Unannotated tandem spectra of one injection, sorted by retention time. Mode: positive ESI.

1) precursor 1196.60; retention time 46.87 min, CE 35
# mz,abundance
452.17,3
469.21,3
693.38,4
710.47,100
825.46,4
857.46,3
922.58,3
1052.58,3
1131.64,4
1160.62,4
1161.64,9
1166.75,4
1178.67,49
1179.65,46

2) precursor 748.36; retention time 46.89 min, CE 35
# mz,abundance
405.29,11
481.26,10
504.31,6
534.30,27
552.33,6
562.31,6
580.30,53
603.31,57
631.30,100
633.41,6
649.41,48
702.41,43
720.41,51
730.37,73

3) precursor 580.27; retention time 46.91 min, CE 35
# mz,abundance
237.06,24
334.26,5
336.21,11
348.24,8
352.20,9
451.17,12
463.28,29
481.22,49
493.38,5
534.27,19
535.32,11
552.30,100
562.20,45
563.31,5

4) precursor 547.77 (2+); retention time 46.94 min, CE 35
# mz,abundance
440.78,18
474.18,5
475.32,10
489.34,17
498.26,100
498.91,8
512.33,6
515.28,5
533.81,46
539.11,7
580.33,8
748.39,9
977.48,6
995.54,8

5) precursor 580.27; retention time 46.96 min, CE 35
# mz,abundance
237.09,25
336.25,12
348.19,9
352.13,11
451.30,11
463.11,29
481.26,54
493.29,5
509.21,5
534.30,20
535.27,11
552.30,100
562.27,45
563.36,5

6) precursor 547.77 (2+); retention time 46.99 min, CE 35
# mz,abundance
440.75,18
474.40,6
475.26,9
489.33,16
498.34,100
515.32,5
525.00,5
533.88,53
538.80,8
580.28,8
652.37,5
748.43,6
977.59,5
995.47,7

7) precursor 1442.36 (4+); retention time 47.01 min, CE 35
# mz,abundance
1205.91,4
1255.92,10
1256.62,8
1260.64,19
1297.24,100
1333.19,5
1369.99,65
1504.73,4
1553.51,28
1559.07,7
1607.53,79
1650.51,4
1704.59,16
1729.20,12

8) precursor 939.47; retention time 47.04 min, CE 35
# mz,abundance
452.45,2
469.39,1
618.29,2
675.55,1
676.37,1
693.54,2
710.46,100
808.60,1
860.66,1
902.27,5
904.48,1
905.54,2
921.82,6
922.55,30

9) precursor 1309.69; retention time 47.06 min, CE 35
# mz,abundance
675.36,3
710.47,100
825.54,6
922.41,5
970.46,4
1121.61,6
1139.69,14
1261.82,4
1273.68,6
1274.67,10
1275.59,3
1279.76,6
1291.73,51
1292.76,48

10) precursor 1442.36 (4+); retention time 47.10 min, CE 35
# mz,abundance
1207.56,4
1255.96,15
1256.78,7
1260.65,15
1297.11,100
1333.05,5
1369.66,45
1370.27,23
1504.60,10
1553.41,30
1558.49,12
1607.39,84
1704.43,15
1729.09,14

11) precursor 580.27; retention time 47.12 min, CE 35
# mz,abundance
237.11,24
336.28,11
348.30,9
352.28,11
435.08,5
451.21,12
463.18,32
481.26,52
493.27,5
534.30,21
535.28,10
552.30,100
561.71,5
562.32,40

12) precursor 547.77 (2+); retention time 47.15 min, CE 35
# mz,abundance
440.73,19
474.34,5
475.26,8
489.21,15
498.40,100
512.27,5
515.34,6
533.85,51
538.98,8
580.36,8
652.41,5
748.34,7
977.53,6
995.55,7

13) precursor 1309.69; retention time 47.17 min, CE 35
# mz,abundance
693.44,4
710.44,100
806.49,3
825.69,6
922.53,3
1121.69,5
1139.66,12
1261.92,3
1273.77,8
1274.72,8
1279.70,6
1291.18,3
1291.81,45
1292.76,44

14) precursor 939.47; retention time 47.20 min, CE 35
# mz,abundance
343.19,2
452.35,3
618.41,1
676.40,1
692.67,1
693.55,1
710.48,100
808.49,1
825.46,1
902.17,8
905.55,2
921.66,5
922.54,31

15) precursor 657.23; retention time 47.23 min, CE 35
# mz,abundance
204.05,37
274.29,13
292.11,9
322.14,13
366.14,100
469.39,15
470.35,15
562.31,23
597.27,20
598.51,13
599.45,14
638.50,23
639.32,14
647.51,60

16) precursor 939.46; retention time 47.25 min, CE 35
# mz,abundance
343.17,1
452.45,2
469.43,1
597.45,1
618.35,2
676.47,1
693.45,2
710.44,100
808.54,1
860.67,1
902.33,9
905.70,1
921.67,5
922.55,32

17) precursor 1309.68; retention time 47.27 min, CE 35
# mz,abundance
597.51,3
675.38,4
693.52,4
710.53,100
825.63,6
922.42,3
1121.68,6
1139.65,15
1273.66,7
1274.74,8
1275.72,3
1279.67,5
1291.78,46
1292.74,43

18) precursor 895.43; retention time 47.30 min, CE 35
# mz,abundance
552.28,32
580.32,18
651.48,14
681.36,41
727.35,17
750.40,57
766.44,13
778.40,79
780.43,15
796.31,100
849.37,21
867.49,93
873.21,39
877.46,75

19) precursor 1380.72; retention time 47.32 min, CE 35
# mz,abundance
693.33,3
710.48,100
825.50,5
922.68,4
1121.68,6
1139.75,4
1196.70,15
1306.90,9
1307.71,3
1344.95,6
1345.78,21
1350.88,6
1362.85,53
1363.79,45

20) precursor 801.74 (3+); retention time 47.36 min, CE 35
# mz,abundance
469.36,18
547.95,14
597.43,10
604.54,8
724.03,16
790.12,6
904.28,17
939.54,15
959.38,8
968.22,38
1041.76,22
1106.67,10
1115.34,100
1196.65,8

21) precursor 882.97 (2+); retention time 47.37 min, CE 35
# mz,abundance
355.27,3
393.06,1
551.09,2
561.28,1
579.18,12
650.25,2
678.30,54
686.79,2
728.61,2
770.97,12
843.55,2
1087.62,100
1088.69,3
1186.72,11

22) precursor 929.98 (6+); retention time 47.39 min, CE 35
# mz,abundance
758.47,30
853.99,14
858.45,20
899.45,13
903.48,21
907.31,100
908.25,42
960.70,25
998.47,16
1133.46,23
1138.21,22
1144.16,18
1200.75,21
1205.34,39

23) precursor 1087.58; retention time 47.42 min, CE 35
# mz,abundance
368.25,6
453.30,3
481.32,12
560.38,4
582.41,3
599.34,3
710.54,5
727.32,11
728.46,100
840.43,16
843.53,4
941.44,7
1069.58,9
1070.70,3

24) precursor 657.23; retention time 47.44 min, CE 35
# mz,abundance
365.97,67
469.33,17
470.31,35
471.35,17
555.85,17
562.36,39
563.04,27
591.32,39
597.88,36
613.74,17
629.41,50
638.27,70
639.45,64
647.48,100

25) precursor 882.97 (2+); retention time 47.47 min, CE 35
# mz,abundance
355.18,3
454.24,1
551.25,1
561.27,2
578.65,2
579.28,11
650.28,2
678.30,51
728.60,2
770.97,13
843.55,2
1087.54,100
1088.65,3
1186.68,10

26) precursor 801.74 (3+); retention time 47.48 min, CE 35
# mz,abundance
469.33,18
547.94,14
597.40,10
604.56,8
724.06,14
790.06,7
895.31,7
904.00,15
939.56,14
968.01,22
968.62,13
1041.78,20
1106.36,13
1115.31,100

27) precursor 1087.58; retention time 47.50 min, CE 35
# mz,abundance
368.19,6
481.27,12
560.39,3
564.29,3
582.36,4
599.36,3
710.50,7
727.37,13
728.52,100
840.47,18
843.58,6
941.59,7
959.45,4
1069.68,9

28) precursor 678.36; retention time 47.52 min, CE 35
# mz,abundance
355.26,27
367.24,12
393.07,7
454.37,37
533.29,14
551.25,13
560.22,9
561.16,19
579.23,100
632.43,10
649.59,8
650.47,8
659.39,6
660.47,8

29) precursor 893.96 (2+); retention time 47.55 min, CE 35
# mz,abundance
355.18,10
579.28,19
700.38,11
728.53,64
750.51,13
772.00,10
782.11,18
1059.56,100
1060.59,23
1087.65,16
1088.64,10
1109.67,73
1110.81,14
1208.76,12

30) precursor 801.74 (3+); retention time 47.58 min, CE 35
# mz,abundance
469.34,16
547.93,13
597.37,11
724.08,18
733.04,6
904.13,18
939.51,14
959.33,6
968.23,32
1041.55,18
1042.27,6
1106.47,12
1115.32,100
1196.60,6

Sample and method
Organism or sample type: Homo sapiens
Instrument: Thermo LTQ XL
Preparation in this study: Sweat pooled, frozen, lyophilized; SDS-PAGE in 2 gels (175 ug peptides or 2 ug protein), slices excised, in-gel digested, reversed-phase nanoLC-MS/MS (Easy-Spray PepMap) on LTQ XL.
Treatment: exercise on treadmill
Material: sweat
Method: gel loaded with 2ug_Protein
Fraction: gel slice E
Sample: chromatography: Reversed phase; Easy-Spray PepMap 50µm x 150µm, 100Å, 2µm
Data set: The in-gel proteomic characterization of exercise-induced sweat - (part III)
